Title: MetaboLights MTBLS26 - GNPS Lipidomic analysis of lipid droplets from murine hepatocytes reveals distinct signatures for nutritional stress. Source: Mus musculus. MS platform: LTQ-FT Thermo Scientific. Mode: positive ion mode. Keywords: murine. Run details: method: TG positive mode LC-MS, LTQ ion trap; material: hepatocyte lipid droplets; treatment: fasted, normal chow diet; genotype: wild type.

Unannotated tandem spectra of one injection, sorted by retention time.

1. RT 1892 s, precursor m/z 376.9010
214.909  22.1
228.862  100.0
232.924  35.0
242.951  25.6
246.989  51.7
266.322  2.6
271.141  2.3
276.868  3.2
281.234  2.2
284.765  3.1
292.222  3.6
302.046  2.7
303.126  3.4
317.169  8.8
318.085  4.7
331.228  23.5
332.358  4.4
347.003  6.0
348.862  2.7
358.179  10.9
358.979  33.6
368.082  4.5
368.864  5.2

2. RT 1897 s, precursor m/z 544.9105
337.231  3.2
386.943  23.1
400.999  100.0
414.905  46.1
462.878  6.2
475.859  3.7
476.962  29.8
498.790  15.2
503.038  4.0
521.130  5.7
524.264  12.6
526.817  15.8
530.680  3.6

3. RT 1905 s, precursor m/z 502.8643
221.026  8.2
228.895  2.9
242.916  3.3
281.050  100.0
298.681  15.4
341.137  8.2
358.795  31.1
359.991  2.4
372.937  91.0
390.324  2.3
415.055  17.2
442.865  2.6
456.888  7.7
461.085  2.1
472.468  2.5
479.321  2.2

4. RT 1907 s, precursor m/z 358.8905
214.917  18.3
228.846  100.0
268.220  4.6
269.029  6.9
269.967  7.7
272.903  2.3
287.960  5.2
299.171  5.6
331.363  2.4
340.141  2.0
341.071  18.1
347.225  2.1

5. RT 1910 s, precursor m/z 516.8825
228.953  7.3
331.136  6.7
358.905  12.0
372.965  73.1
386.975  100.0
419.474  12.3
444.417  5.0
448.915  10.3
453.224  6.4
470.842  14.2
481.225  5.0
487.146  3.8
488.599  4.5
493.414  3.7
498.344  10.2
499.244  18.9

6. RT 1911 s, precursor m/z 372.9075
228.953  52.1
242.873  100.0
260.224  3.5
312.941  8.2
329.081  2.3
332.088  3.4
343.012  3.2
354.145  3.0
355.010  4.3
357.109  12.2

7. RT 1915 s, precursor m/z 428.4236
129.014  3.6
214.800  100.0
269.113  3.3
270.212  6.4
271.155  4.3
299.204  4.3
340.949  79.3
358.739  3.1
359.874  3.8
360.989  7.2
382.003  27.3
382.973  4.9
387.035  2.8
409.904  3.4

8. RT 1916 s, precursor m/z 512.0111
139.000  4.5
256.091  4.2
298.082  100.0
299.037  67.7
315.364  4.5
387.766  9.6
422.000  4.2
445.091  4.8
452.727  4.4
466.067  28.6
467.909  5.1
482.133  9.0
490.364  4.7
493.687  10.6
500.195  31.1
501.278  22.0

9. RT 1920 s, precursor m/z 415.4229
257.050  5.0
326.961  100.0
328.119  12.8
341.049  11.6
344.729  3.7
346.991  27.0
349.863  2.2
368.884  5.2
379.278  4.3
394.451  2.1
397.404  6.8

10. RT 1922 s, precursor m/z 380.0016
166.951  6.1
219.091  2.9
231.230  6.5
236.109  100.0
245.220  5.8
311.822  22.9
312.909  3.0
321.135  5.9
334.054  37.1
337.308  11.8
339.182  2.3
361.315  5.2
362.088  9.3
362.763  17.7

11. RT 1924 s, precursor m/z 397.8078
109.043  10.9
122.880  17.2
137.140  14.9
159.125  13.1
184.077  100.0
197.135  11.6
215.091  5.0
217.130  12.9
253.223  14.3
290.000  4.7
305.859  14.2
323.231  15.0
336.999  21.4
354.085  22.9
357.036  26.8
367.668  37.9
376.909  36.4
381.048  11.2
389.054  13.7

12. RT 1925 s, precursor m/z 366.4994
152.817  10.9
236.062  100.0
237.000  2.2
256.273  2.2
296.948  4.6
297.825  12.9
320.083  22.3
320.944  21.7
336.774  4.4
348.202  24.2
348.897  20.7

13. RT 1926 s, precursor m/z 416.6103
202.818  2.1
221.091  2.5
223.958  4.8
242.977  17.5
256.952  5.7
271.046  8.9
287.000  2.3
305.364  2.2
327.071  26.6
328.002  100.0
328.971  75.3
346.084  10.7
348.829  11.2
369.819  14.4
371.062  19.3
374.861  8.0
388.950  7.3
398.481  40.2
399.273  2.4
402.398  6.7

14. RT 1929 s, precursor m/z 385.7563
154.999  4.8
172.000  2.5
177.091  2.7
226.855  6.3
233.273  2.3
243.091  2.7
254.857  8.1
255.905  25.6
272.183  13.9
285.359  8.8
297.273  2.3
313.959  9.9
317.902  17.9
323.364  2.3
339.859  6.1
341.906  10.5
353.414  6.4
355.420  6.0
367.231  100.0
368.325  5.7
376.411  7.4

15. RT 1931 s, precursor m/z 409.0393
99.000  3.0
109.091  3.4
120.956  10.7
218.091  3.9
265.325  7.4
341.044  17.8
349.875  19.1
379.415  11.0
380.727  3.5
381.273  3.4
386.403  8.7
390.851  100.0

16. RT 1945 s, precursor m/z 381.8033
108.954  12.9
120.865  14.2
135.047  12.0
149.091  6.3
150.909  5.2
165.091  5.7
167.091  4.9
177.000  7.2
185.000  6.2
226.045  10.5
237.254  33.7
238.043  14.3
270.230  15.1
283.000  6.1
320.966  13.8
321.672  13.0
323.182  4.9
336.115  36.5
339.182  5.7
339.960  12.9
353.400  19.0
363.155  100.0
363.669  23.1
366.000  4.9

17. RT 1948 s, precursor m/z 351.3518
97.000  2.9
268.870  7.6
275.182  3.6
276.917  18.2
282.144  6.9
282.907  54.6
287.131  8.8
295.364  3.4
305.078  17.4
307.048  16.5
307.955  15.0
309.872  7.5
333.204  100.0
334.014  21.2

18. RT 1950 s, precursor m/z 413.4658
159.044  7.1
208.951  8.8
228.949  7.8
253.230  6.7
255.323  7.6
262.857  6.8
270.818  3.1
282.769  8.4
301.146  100.0
302.040  7.3
325.091  2.9
325.861  8.6
344.854  17.2
354.283  14.3
355.182  3.9
358.727  4.1
366.909  3.5
367.684  6.1
368.960  8.8
369.909  3.1
395.022  35.0

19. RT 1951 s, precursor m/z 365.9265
132.091  2.2
164.954  5.0
203.139  6.1
236.089  100.0
247.168  8.8
271.957  4.9
273.324  4.8
291.181  6.6
305.051  6.6
307.045  4.6
307.812  7.4
308.909  2.2
320.059  51.0
321.774  3.8
336.946  4.5
347.173  33.5
348.156  19.4
348.984  9.1

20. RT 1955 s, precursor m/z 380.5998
122.999  16.6
135.053  10.4
148.818  3.9
166.862  12.6
220.949  10.5
234.890  36.8
236.173  100.0
237.045  13.0
265.182  4.1
307.091  4.7
311.867  9.4
312.907  16.8
319.973  39.1
324.040  9.8
324.876  11.7
334.036  57.5
334.934  38.3
338.919  18.9
350.091  4.5
357.129  9.7
362.273  15.9
362.907  38.2
366.134  11.0
372.314  18.9

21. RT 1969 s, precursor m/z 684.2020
221.049  4.5
341.058  32.2
355.124  21.5
428.936  100.0
445.094  2.7
503.001  2.2
666.194  8.2
674.309  2.1

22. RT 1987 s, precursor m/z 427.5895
111.052  16.2
129.036  56.4
214.909  9.0
251.317  3.3
269.058  100.0
287.146  29.4
315.201  6.9
359.996  3.9
382.146  2.6
386.315  2.4
409.283  12.9
412.134  2.1

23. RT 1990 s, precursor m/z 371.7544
146.899  4.2
147.907  3.4
258.962  8.3
283.043  7.6
303.049  2.1
312.106  18.2
313.054  5.4
327.057  7.7
329.015  3.6
333.995  4.8
353.238  11.3
355.054  100.0
355.961  30.6

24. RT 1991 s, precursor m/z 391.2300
112.903  31.6
148.968  100.0
150.909  4.1
167.018  55.7
260.768  10.6
278.889  41.0
299.322  7.9
319.364  4.7
337.691  9.5
343.000  4.3
349.951  18.3
367.773  10.0
373.105  43.4

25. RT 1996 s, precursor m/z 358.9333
199.051  8.6
266.322  7.2
267.273  3.3
268.109  15.3
269.179  26.1
270.022  36.1
271.182  3.1
289.286  12.8
290.738  13.2
298.099  11.4
298.905  21.7
300.045  9.6
301.273  2.6
303.314  6.6
313.001  19.7
315.102  17.4
315.727  3.3
317.960  6.5
331.273  3.2
341.227  100.0
342.127  7.7
342.959  6.1
349.772  5.5

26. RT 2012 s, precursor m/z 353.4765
93.091  5.0
109.046  10.7
229.091  4.9
233.274  18.8
255.182  6.0
279.223  68.9
281.000  5.5
284.959  34.0
307.000  18.3
309.932  15.3
312.046  29.3
319.273  6.3
329.681  9.4
335.176  100.0

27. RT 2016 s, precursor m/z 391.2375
113.040  15.8
149.044  100.0
166.944  38.8
185.000  3.3
228.868  9.2
279.018  53.0
322.859  8.6
330.959  8.9
344.868  11.3
350.000  2.7
372.924  46.0

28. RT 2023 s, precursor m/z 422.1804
243.091  4.7
309.909  4.5
334.000  5.9
353.898  27.3
375.831  20.9
380.818  4.5
403.785  100.0

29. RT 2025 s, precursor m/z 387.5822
221.091  2.4
264.909  2.4
281.046  4.9
320.000  2.5
327.017  29.8
327.818  2.9
330.000  3.7
333.232  7.3
340.953  7.1
344.732  10.5
346.139  8.7
359.364  2.6
366.953  7.1
369.148  100.0
370.273  2.8

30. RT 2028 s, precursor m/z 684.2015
324.909  2.2
340.990  31.5
355.069  16.9
428.924  100.0
666.842  5.5

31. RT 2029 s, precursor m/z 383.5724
108.958  10.8
178.182  3.8
199.123  10.7
225.273  5.7
239.259  22.9
243.279  12.5
247.182  4.5
271.238  27.3
293.867  10.1
314.909  4.3
315.864  11.7
317.182  19.0
322.989  28.8
324.000  4.3
327.364  5.2
334.000  4.9
337.046  12.7
339.273  5.6
339.909  4.9
355.127  10.4
365.303  100.0
365.992  24.1

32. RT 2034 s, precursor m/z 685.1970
267.221  9.4
281.321  3.7
341.210  12.6
342.073  24.9
355.187  6.3
355.986  17.0
411.363  4.8
428.998  45.8
429.915  100.0
542.014  6.4
580.858  2.8
616.776  2.9
622.958  4.0
624.865  2.8
638.931  7.7
649.412  4.9
667.054  4.0

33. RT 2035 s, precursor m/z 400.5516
254.727  5.5
330.223  16.5
332.909  6.4
353.871  32.0
359.230  22.7
371.862  24.1
382.189  100.0
382.914  46.6
384.322  12.9

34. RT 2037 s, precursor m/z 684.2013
207.002  2.1
220.933  5.5
266.932  7.5
341.061  29.3
355.102  22.9
428.907  100.0
623.636  2.8
637.765  6.0
667.080  4.4

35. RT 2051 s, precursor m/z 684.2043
221.195  3.1
280.820  2.0
341.051  22.4
355.135  13.6
428.912  100.0
444.994  3.0
502.913  3.2
666.762  6.4
673.553  2.6

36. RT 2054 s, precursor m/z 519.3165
281.059  100.0
340.820  7.4
385.311  5.1
451.046  5.5
451.859  5.8
458.861  5.7
460.091  2.2
472.969  19.2
491.091  2.4
498.311  4.1
500.765  12.9
501.593  7.2
502.979  99.1

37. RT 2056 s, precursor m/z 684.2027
207.048  2.9
221.237  2.8
341.077  29.6
355.043  19.9
429.044  100.0
637.418  2.2
666.700  4.4

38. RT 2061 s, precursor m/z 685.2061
267.104  16.2
341.173  18.0
341.929  24.4
354.930  14.0
356.109  19.0
367.322  3.8
411.426  9.3
429.024  48.5
430.093  100.0
504.163  11.5
523.587  2.9
525.964  4.0
616.771  5.9
628.137  2.9
639.506  3.5
641.956  2.7
667.831  5.4

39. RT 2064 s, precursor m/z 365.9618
145.182  4.0
204.182  5.1
213.137  9.8
229.134  8.7
236.115  51.5
237.091  5.0
273.190  19.1
291.182  4.8
293.818  4.4
319.780  8.7
321.860  8.9
322.363  13.8
329.278  16.0
330.220  12.2
347.256  100.0
347.975  21.5

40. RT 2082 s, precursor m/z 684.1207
221.281  6.3
267.138  2.2
281.049  3.4
341.103  37.9
355.039  15.1
428.955  100.0
444.785  4.3
502.901  3.5
651.262  3.1
666.823  4.3

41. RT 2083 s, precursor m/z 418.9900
158.040  9.8
272.780  25.6
318.364  5.4
330.000  4.7
351.000  4.8
401.293  100.0

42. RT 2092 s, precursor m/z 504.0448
221.102  9.7
222.184  10.5
227.226  3.1
233.047  4.6
249.909  2.3
280.992  100.0
281.940  96.2
314.311  3.5
341.022  9.8
416.069  19.1
443.856  4.7
458.042  19.8
475.270  12.7
485.989  7.6

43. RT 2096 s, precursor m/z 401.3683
145.130  11.9
148.818  4.0
174.091  3.5
189.094  16.5
213.221  8.4
217.182  4.1
241.000  13.0
241.862  8.1
251.273  3.8
256.954  7.6
258.138  10.9
269.091  3.9
275.135  12.0
282.818  3.5
285.273  4.7
326.960  10.8
343.273  4.1
344.727  5.0
355.041  9.6
359.223  12.9
365.401  34.4
372.779  8.8
380.770  8.7
383.096  100.0
